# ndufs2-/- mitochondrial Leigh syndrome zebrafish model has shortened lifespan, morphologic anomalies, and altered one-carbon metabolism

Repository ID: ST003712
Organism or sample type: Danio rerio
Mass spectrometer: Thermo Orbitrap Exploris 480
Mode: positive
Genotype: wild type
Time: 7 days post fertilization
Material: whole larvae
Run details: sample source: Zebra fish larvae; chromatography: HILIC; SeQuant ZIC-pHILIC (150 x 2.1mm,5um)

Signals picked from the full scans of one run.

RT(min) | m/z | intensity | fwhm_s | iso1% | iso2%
8.80 | 1045.444 | 3.2e5 | 19 | - | -
8.80 | 1047.718 | 3.2e5 | 9 | - | -
8.80 | 997.167 | 2.8e5 | 10 | 131 | -
8.80 | 275.040 | 2.7e5 | 7 | - | -
8.80 | 954.739 | 2.6e5 | 12 | - | -
8.80 | 959.493 | 2.5e5 | 14 | - | -
8.80 | 1152.991 | 2.3e5 | 11 | - | -
8.80 | 1043.175 | 2.1e5 | 7 | - | -
8.80 | 827.141 | 1.7e5 | 6 | - | -
8.83 | 423.132 | 1.3e6 | 11 | - | -
8.83 | 1175.397 | 9.8e5 | 9 | - | -
8.83 | 867.134 | 6.4e5 | 13 | - | -
8.83 | 1068.907 | 6.4e5 | 16 | - | -
8.83 | 1048.902 | 5.9e5 | 13 | - | -
8.83 | 224.059 | 5.9e5 | 17 | - | -
8.83 | 1156.189 | 4.7e5 | 16 | - | -
8.83 | 856.143 | 4.3e5 | 10 | - | -
8.83 | 616.105 | 3.5e5 | 10 | - | -
8.83 | 750.741 | 3.3e5 | 20 | 75 | -
8.83 | 1045.266 | 3.0e5 | 23 | - | -
8.83 | 381.151 | 2.8e5 | 16 | - | -
8.83 | 352.191 | 2.6e5 | 10 | - | -
8.83 | 864.131 | 2.6e5 | 9 | - | -
8.83 | 116.606 | 2.1e5 | 17 | - | -
8.85 | 535.096 | 8.7e5 | 11 | - | -
8.85 | 826.192 | 7.8e5 | 9 | 33 | -
8.85 | 962.496 | 7.6e5 | 24 | - | -
8.85 | 1149.893 | 7.0e5 | 6 | - | -
8.85 | 1175.197 | 6.4e5 | 14 | 112 | -
8.85 | 1049.996 | 5.3e5 | 24 | - | -
8.85 | 1068.998 | 5.2e5 | 14 | - | -
8.85 | 355.012 | 4.9e5 | 11 | - | -
8.85 | 827.083 | 3.4e5 | 11 | - | -
8.85 | 888.536 | 3.4e5 | 9 | - | -
8.85 | 1152.691 | 3.2e5 | 19 | - | -
8.85 | 357.009 | 2.8e5 | 9 | - | -
8.85 | 233.114 | 2.1e5 | 7 | - | -
8.85 | 84.045 | 1.9e5 | 20 | - | -
8.88 | 405.010 | 1.0e6 | 11 | - | -
8.88 | 367.172 | 7.7e5 | 7 | - | -
8.88 | 962.580 | 7.4e5 | 19 | - | -
8.88 | 887.842 | 6.6e5 | 9 | - | -
8.88 | 144.066 | 4.9e5 | 17 | - | -
8.88 | 960.146 | 4.1e5 | 17 | - | -
8.88 | 205.082 | 3.6e5 | 7 | - | -
8.88 | 331.055 | 3.0e5 | 6 | - | -
8.88 | 931.143 | 2.5e5 | 9 | - | -
8.88 | 276.156 | 2.5e5 | 10 | - | -
8.88 | 115.063 | 2.5e5 | 14 | - | -
8.88 | 1150.095 | 1.9e5 | 29 | - | -
8.90 | 888.150 | 1.3e6 | 21 | - | -
8.90 | 1031.989 | 1.2e6 | 32 | - | -
8.90 | 447.069 | 1.2e6 | 10 | - | -
8.90 | 625.116 | 5.4e5 | 11 | - | -
8.90 | 929.807 | 5.3e5 | 21 | 133 | -
8.90 | 350.016 | 4.5e5 | 13 | - | -
8.90 | 658.105 | 4.2e5 | 10 | - | -
8.90 | 112.051 | 4.2e5 | 14 | - | -
8.90 | 841.108 | 3.9e5 | 10 | - | -
8.90 | 749.109 | 3.7e5 | 14 | - | -
8.90 | 440.095 | 3.2e5 | 9 | - | -
8.90 | 1135.488 | 3.2e5 | 16 | - | -
8.90 | 734.571 | 3.0e5 | 27 | - | -
8.90 | 195.123 | 2.7e5 | 27 | - | -
8.90 | 175.083 | 2.6e5 | 6 | - | -
8.90 | 265.112 | 2.4e5 | 19 | - | -
8.90 | 205.155 | 2.4e5 | 26 | - | -
8.90 | 247.141 | 2.3e5 | 7 | - | -
8.90 | 126.055 | 2.0e5 | 13 | - | -
8.90 | 199.091 | 1.6e5 | 46 | - | -
8.90 | 732.555 | 1.5e5 | 6 | - | -
8.92 | 887.996 | 1.2e6 | 7 | - | -
8.92 | 100.112 | 1.1e6 | 70 | - | -
8.92 | 138.055 | 8.0e5 | 14 | - | -
8.92 | 888.305 | 7.7e5 | 11 | - | -
8.92 | 945.823 | 6.3e5 | 29 | - | -
8.92 | 888.382 | 4.8e5 | 9 | - | -
8.92 | 1031.351 | 4.7e5 | 33 | - | -
8.92 | 945.656 | 4.6e5 | 17 | 117 | -
8.92 | 184.077 | 4.6e5 | 20 | - | -
8.92 | 750.407 | 2.5e5 | 7 | - | -
8.92 | 546.030 | 2.5e5 | 10 | - | -
8.92 | 1052.145 | 2.2e5 | 9 | - | -
8.92 | 237.091 | 1.7e5 | 9 | - | -
8.92 | 124.087 | 1.6e5 | 13 | - | -
8.92 | 96.045 | 1.6e5 | 16 | - | -
8.92 | 102.055 | 1.5e5 | 16 | - | -
8.92 | 274.093 | 1.4e5 | 9 | - | -
8.92 | 857.082 | 1.2e5 | 9 | - | -
8.95 | 1031.533 | 1.4e6 | 37 | - | -
8.95 | 1135.187 | 1.1e6 | 30 | - | -
8.95 | 160.061 | 8.3e5 | 14 | - | -
8.95 | 1134.385 | 7.8e5 | 26 | 79 | -
8.95 | 630.072 | 7.3e5 | 13 | 18 | -
8.95 | 349.055 | 6.7e5 | 11 | - | -
8.95 | 945.906 | 6.1e5 | 27 | - | -
8.95 | 426.992 | 4.0e5 | 9 | - | -
8.95 | 346.042 | 2.8e5 | 9 | - | -
8.95 | 646.046 | 2.8e5 | 10 | - | -
8.95 | 930.810 | 2.6e5 | 21 | - | -
8.95 | 177.087 | 1.4e5 | 40 | - | -
8.95 | 283.046 | 1.4e5 | 9 | - | -
8.95 | 247.093 | 1.2e5 | 10 | - | -
8.97 | 210.134 | 1.3e6 | 53 | - | -
8.97 | 930.476 | 5.1e5 | 24 | - | -
8.97 | 212.041 | 4.8e5 | 10 | - | -
8.97 | 168.066 | 3.6e5 | 14 | - | -
8.97 | 137.046 | 1.9e5 | 13 | - | -
8.97 | 294.096 | 1.7e5 | 10 | - | -
8.97 | 237.997 | 1.5e5 | 23 | - | -
8.97 | 251.041 | 1.4e5 | 7 | - | -
8.97 | 369.988 | 1.2e5 | 14 | - | -
8.99 | 401.062 | 9.7e5 | 10 | - | -
8.99 | 1134.285 | 3.0e5 | 20 | - | -
8.99 | 144.982 | 2.1e5 | 37 | - | -
8.99 | 945.488 | 2.1e5 | 10 | - | -
8.99 | 423.044 | 1.2e5 | 9 | - | -
8.99 | 551.903 | 1.1e5 | 11 | - | -
8.99 | 1113.490 | 1.0e5 | 14 | - | -
8.99 | 331.186 | 8.9e4 | 9 | - | -
9.02 | 86.097 | 1.1e6 | 47 | - | -
9.02 | 1135.287 | 7.2e5 | 27 | - | -
9.02 | 1032.171 | 6.5e5 | 26 | - | -
9.02 | 208.047 | 4.4e5 | 10 | - | -
9.02 | 639.074 | 2.2e5 | 11 | - | -
9.02 | 416.861 | 1.6e5 | 10 | - | -
9.02 | 176.962 | 1.4e5 | 9 | - | -
9.02 | 946.324 | 1.2e5 | 29 | - | -
9.02 | 293.104 | 1.1e5 | 16 | - | -
9.02 | 179.983 | 9.8e4 | 16 | - | -
9.02 | 1145.286 | 9.7e4 | 10 | - | -
9.02 | 357.935 | 8.0e4 | 13 | - | -
9.02 | 481.886 | 6.9e4 | 9 | - | -
9.04 | 1032.080 | 1.1e6 | 26 | - | -
9.04 | 945.739 | 5.5e5 | 20 | - | -
9.04 | 191.067 | 4.5e5 | 10 | - | -
9.04 | 184.028 | 3.6e5 | 9 | - | -
9.04 | 235.093 | 2.2e5 | 22 | - | -
9.04 | 232.141 | 2.0e5 | 11 | - | -
9.04 | 449.954 | 1.5e5 | 11 | - | -
9.04 | 336.895 | 1.3e5 | 10 | - | -
9.04 | 211.137 | 1.2e5 | 39 | - | -
9.04 | 146.981 | 1.0e5 | 36 | - | -
9.04 | 459.904 | 9.3e4 | 9 | - | -
9.04 | 569.057 | 7.9e4 | 9 | - | -
9.04 | 146.118 | 7.2e4 | 32 | - | -
9.04 | 114.636 | 7.0e4 | 9 | - | -
9.04 | 102.092 | 6.9e4 | 33 | - | -
9.07 | 246.030 | 3.5e5 | 11 | - | -
9.07 | 450.020 | 2.6e5 | 13 | - | -
9.07 | 114.067 | 2.3e5 | 7 | - | -
9.07 | 204.135 | 2.2e5 | 19 | - | -
9.07 | 136.062 | 2.1e5 | 14 | - | -
9.07 | 1133.083 | 1.8e5 | 7 | - | -
9.07 | 351.042 | 1.5e5 | 11 | - | -
9.07 | 465.994 | 1.4e5 | 10 | - | -
9.07 | 353.985 | 1.1e5 | 16 | - | -
9.07 | 379.937 | 1.0e5 | 10 | - | -
9.07 | 414.885 | 8.0e4 | 11 | - | -
9.09 | 263.088 | 1.3e6 | 22 | 9 | -
9.09 | 1031.442 | 7.9e5 | 34 | - | -
9.09 | 946.157 | 3.0e5 | 9 | - | -
9.09 | 168.077 | 1.4e5 | 23 | - | -
9.09 | 1133.384 | 1.2e5 | 13 | - | -
9.09 | 112.112 | 9.5e4 | 274 | - | -
9.09 | 293.094 | 9.2e4 | 7 | - | -
9.09 | 1033.714 | 8.5e4 | 19 | - | -
9.09 | 429.023 | 8.4e4 | 23 | - | -
9.09 | 147.113 | 8.4e4 | 6 | - | -
9.09 | 152.057 | 8.3e4 | 33 | - | -
9.09 | 369.959 | 7.1e4 | 16 | - | -
9.11 | 945.572 | 4.5e5 | 13 | 87 | -
9.11 | 1032.262 | 4.2e5 | 19 | - | -
9.11 | 441.112 | 3.0e5 | 10 | - | -
9.11 | 291.131 | 2.5e5 | 10 | - | -
9.11 | 946.241 | 2.4e5 | 24 | - | -
9.11 | 432.228 | 1.4e5 | 14 | - | -
9.11 | 873.222 | 9.5e4 | 17 | - | -
9.11 | 1114.493 | 9.3e4 | 23 | - | -
9.11 | 401.919 | 7.3e4 | 17 | - | -
9.11 | 471.936 | 6.8e4 | 10 | - | -
9.16 | 124.087 | 1.5e5 | 6 | - | -
9.19 | 109.029 | 2.7e5 | 13 | - | -
9.19 | 278.064 | 1.5e5 | 14 | - | -
9.19 | 1137.084 | 1.2e5 | 26 | - | -
9.19 | 380.859 | 1.0e5 | 22 | - | -
9.19 | 174.896 | 8.8e4 | 29 | - | -
9.19 | 367.095 | 7.5e4 | 27 | - | -
9.19 | 391.941 | 7.0e4 | 13 | - | -
9.19 | 205.119 | 6.9e4 | 7 | - | -
9.21 | 283.020 | 7.4e5 | 13 | - | -
9.21 | 494.056 | 1.2e5 | 14 | - | -
9.21 | 1030.350 | 1.0e5 | 9 | - | -
9.21 | 402.057 | 9.9e4 | 11 | - | -
9.21 | 1137.185 | 8.7e4 | 26 | - | -
9.21 | 519.152 | 7.9e4 | 10 | - | -
9.23 | 242.642 | 1.1e6 | 14 | 20 | -
9.23 | 261.038 | 8.4e5 | 11 | - | -
9.23 | 225.016 | 4.2e5 | 9 | - | -
9.23 | 631.151 | 3.0e5 | 10 | 23 | -
